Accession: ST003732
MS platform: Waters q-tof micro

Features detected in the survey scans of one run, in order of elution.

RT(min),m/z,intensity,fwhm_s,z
6.69,751.669,2.0e3,1,-
6.69,733.565,1.8e3,3,-
6.69,998.754,1.5e3,3,-
6.69,710.631,9.4e3,3,1
6.69,226.951,1.9e3,12,-
6.69,714.611,1.7e3,2,-
6.69,186.222,1.6e3,18,-
6.69,715.588,6.9e3,2,1
6.69,706.546,2.0e3,3,-
6.69,722.512,1.6e3,3,-
6.69,751.654,1.5e3,2,-
6.69,882.724,1.4e3,1,-
6.70,732.562,4.2e3,3,-
6.70,742.606,3.0e3,4,1
6.70,856.677,2.5e3,3,1
6.70,760.588,2.1e3,11,-
6.70,685.616,1.6e3,4,-
6.70,1004.796,6.0e3,6,-
6.70,865.714,2.2e3,3,1
6.70,660.618,2.1e3,2,-
6.70,900.734,1.8e3,4,-
6.70,1024.771,1.8e3,3,1
6.70,739.663,1.6e3,2,1
6.71,818.704,2.6e3,2,1
6.71,857.675,1.6e3,1,-
6.71,759.575,1.4e3,4,-
6.71,638.645,3.9e3,2,1
6.71,660.632,3.7e3,2,1
6.71,1024.757,1.6e3,4,-
6.71,658.651,5.1e3,2,1
6.71,734.712,2.0e3,3,1
6.71,659.645,1.4e3,2,-
6.72,698.642,6.9e3,3,1
6.72,676.660,3.4e3,2,1
6.72,714.617,3.4e3,3,-
6.72,818.693,2.5e3,3,1
6.72,784.597,2.1e3,4,-
6.72,1030.802,1.7e3,1,-
6.72,878.816,5.4e3,2,1
6.73,1078.819,2.5e3,3,-
6.73,783.590,3.6e3,3,-
6.73,1079.837,1.8e3,2,-
6.75,762.661,3.7e3,5,1
6.75,767.616,2.4e3,4,-
6.75,742.598,2.6e3,2,-
6.75,950.759,2.2e3,6,-
6.75,1050.786,1.9e3,3,1
6.75,1005.804,1.7e3,6,-
6.76,764.662,3.2e3,3,-
6.76,550.592,2.8e3,2,-
6.76,853.641,1.7e3,1,-
6.77,694.682,5.9e3,2,1
6.77,886.733,3.3e3,1,-
6.77,790.560,2.1e3,8,-
6.77,788.676,2.0e3,2,-
6.77,676.651,2.1e3,2,-
6.77,852.723,1.7e3,3,-
6.77,723.736,1.6e3,2,1
6.77,912.742,3.6e3,3,-
6.77,873.656,1.6e3,1,-
6.78,874.648,1.6e3,2,1
6.78,924.743,3.0e3,3,1
6.78,857.677,2.0e3,2,-
6.79,913.748,2.4e3,2,1
6.79,1000.771,2.4e3,3,1
6.79,788.664,2.3e3,1,-
6.79,840.718,2.0e3,3,-
6.79,873.648,1.9e3,1,-
6.79,872.641,1.4e3,3,-
6.80,1006.790,2.2e3,2,1
6.80,783.588,2.0e3,3,1
6.80,736.651,1.4e3,2,-
6.80,843.657,1.4e3,2,1
6.80,859.625,2.0e3,2,-
6.80,1054.829,3.1e3,3,-
6.80,862.709,2.6e3,3,-
6.80,856.686,1.9e3,2,-
6.80,871.640,1.8e3,2,-
6.80,1006.774,1.8e3,2,-
6.81,722.507,1.5e3,7,-
6.81,833.600,2.3e3,1,1
6.81,762.655,1.7e3,5,-
6.81,226.951,1.9e3,8,-
6.81,817.634,1.5e3,2,1
6.82,1054.815,3.0e3,5,1
6.82,813.674,1.5e3,2,-
6.83,860.711,6.3e3,3,1
6.83,886.726,7.0e3,3,1
6.83,1078.822,1.9e3,3,1
6.84,858.731,2.4e3,6,1
6.84,812.674,2.0e3,3,-
6.84,830.662,1.8e3,3,-
6.85,678.676,9.7e3,2,1
6.85,974.755,1.7e3,3,1
6.85,754.691,7.0e3,3,1
6.86,699.054,4.5e3,1,1
6.86,698.869,4.0e3,1,-
6.86,814.689,2.0e3,3,-
6.86,750.652,1.9e3,3,-
6.86,722.563,8.5e3,4,1
6.86,771.573,5.9e3,3,1
6.86,950.758,3.0e3,3,1
6.87,750.661,1.8e3,5,1
6.87,742.668,1.6e3,1,-
6.88,790.681,1.8e3,5,-
6.88,724.645,1.9e3,4,-
6.88,721.493,1.4e3,2,-
6.88,859.744,1.4e3,1,-
6.89,708.510,2.3e3,2,1
6.89,1080.834,2.6e3,5,1
6.89,859.732,1.5e3,6,-
6.90,920.311,3.3e3,2,1
6.90,186.221,1.6e3,1,-
6.90,793.628,1.4e3,2,-
6.90,710.713,9.5e3,2,1
6.90,690.616,8.5e3,2,1
6.90,832.715,5.3e3,3,-
6.90,696.696,2.4e3,3,1
6.90,788.673,5.8e3,6,1
6.92,887.690,8.5e3,2,1
6.92,197.080,1.9e3,3,-
6.92,910.756,1.7e3,2,-
6.92,976.774,6.7e3,3,1
6.92,901.649,3.9e3,3,1
6.92,885.676,3.6e3,3,-
6.92,226.952,1.8e3,9,-
6.92,1002.789,2.6e3,4,1
6.93,788.660,3.1e3,1,-
6.93,722.516,2.0e3,3,-
6.93,791.577,1.6e3,1,-
6.94,845.676,1.7e3,3,-
6.94,708.509,2.7e3,5,-
6.94,1028.806,2.6e3,3,1
6.94,929.770,1.6e3,1,-
6.95,887.702,2.0e3,4,-
6.95,949.745,1.9e3,1,-
6.95,881.728,1.5e3,3,-
6.95,835.623,3.9e3,3,1
6.95,646.650,3.7e3,3,1
6.95,903.744,1.8e3,1,-
6.95,547.470,1.6e3,5,-
6.95,954.793,1.4e3,3,-
6.95,687.643,2.3e3,3,1
6.96,948.734,2.8e3,2,-
6.96,814.694,4.5e3,3,1
6.96,702.616,3.1e3,2,-
6.96,664.662,2.9e3,2,1
6.96,819.649,2.9e3,3,1
6.96,855.713,1.7e3,2,1
6.96,722.713,1.6e3,1,-
6.96,686.641,4.7e3,3,-
6.96,1054.822,4.1e3,3,1
6.96,701.610,2.1e3,2,-
6.97,717.583,1.9e3,2,-
6.97,836.621,1.8e3,2,-
6.97,696.653,1.7e3,2,-
6.97,952.774,9.7e3,5,1
6.97,793.631,3.0e3,3,-
6.97,789.678,2.4e3,3,-
6.98,871.745,2.3e3,1,-
6.98,819.662,1.8e3,1,-
6.98,743.596,1.4e3,2,1
6.98,950.759,4.6e3,2,1
6.98,871.729,1.8e3,2,1
6.98,829.702,1.7e3,3,-
6.99,809.606,3.7e3,3,1
6.99,794.630,1.5e3,3,1
6.99,849.738,1.4e3,2,-
6.99,809.490,1.7e3,2,-
6.99,848.727,1.5e3,2,-
6.99,1080.837,2.9e3,3,-
7.00,850.714,1.6e3,2,-
7.00,1027.796,1.4e3,1,-
7.00,922.728,6.3e3,6,1
7.00,760.582,1.8e3,8,-
7.00,367.334,1.6e3,3,-
7.00,633.576,1.5e3,2,1
7.00,912.675,1.5e3,2,1
7.01,896.711,6.9e3,2,1
7.01,964.698,2.6e3,2,1
7.01,703.585,2.5e3,2,-
7.01,950.744,1.4e3,1,-
7.01,1007.818,1.8e3,4,-
7.01,990.707,1.4e3,3,-
7.02,1026.787,2.5e3,4,-
7.02,1054.810,1.7e3,4,-
7.02,923.708,1.6e3,1,-
7.02,1052.804,2.9e3,3,-
7.02,708.514,2.3e3,3,-
7.02,928.771,1.9e3,2,-
7.03,885.687,2.3e3,3,-
7.04,805.701,4.5e3,5,1
7.04,793.710,2.6e3,4,-
7.05,226.953,2.2e3,3,-
7.05,886.667,2.0e3,2,1
7.05,733.575,5.7e3,3,-
7.05,848.689,3.4e3,3,1
7.05,636.663,2.6e3,2,-
7.05,770.635,5.6e3,5,1
7.06,779.685,6.5e3,4,-
